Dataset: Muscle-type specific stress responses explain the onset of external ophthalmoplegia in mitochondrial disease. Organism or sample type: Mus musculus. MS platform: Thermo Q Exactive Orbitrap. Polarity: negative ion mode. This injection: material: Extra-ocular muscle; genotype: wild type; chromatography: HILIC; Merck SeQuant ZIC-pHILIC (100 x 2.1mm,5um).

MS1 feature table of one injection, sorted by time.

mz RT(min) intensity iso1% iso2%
117.020 3.11 1.7e5 - -
169.098 3.15 3.1e5 - -
60.021 3.19 2.9e5 - -
102.056 3.23 2.5e5 - -
72.009 3.23 2.4e5 - -
60.981 3.25 5.1e6 - -
116.929 3.25 1.8e5 - -
156.013 3.27 2.6e5 - -
218.103 3.28 2.0e5 - -
188.986 3.30 1.2e6 - -
116.072 3.30 3.6e5 - -
173.082 3.32 1.7e5 - -
86.025 3.36 2.3e5 - -
129.092 3.38 2.5e5 - -
149.001 3.44 4.0e6 - -
179.012 3.46 1.0e6 - -
159.066 3.52 2.2e5 - -
242.007 3.52 2.1e5 - -
100.986 3.54 1.8e5 - -
74.992 3.58 1.4e6 - -
75.015 3.58 3.1e5 - -
131.071 3.58 2.2e5 - -
116.929 3.64 1.4e5 - -
89.061 3.67 1.9e6 - -
129.092 3.71 1.8e5 - -
77.013 3.73 1.4e6 - -
74.991 3.75 1.2e6 - -
75.012 3.75 6.1e5 - -
239.060 3.75 2.6e5 - -
62.997 3.79 4.8e6 - -
71.014 3.83 1.8e5 - -
60.980 3.85 1.2e6 - -
62.997 3.87 4.4e6 - -
61.044 3.87 1.9e5 - -
297.244 3.87 1.7e5 - -
114.056 3.87 1.4e5 - -
86.025 3.89 2.2e5 - -
60.980 3.91 4.5e6 - -
75.011 3.91 1.0e6 - -
165.041 3.91 3.0e5 - -
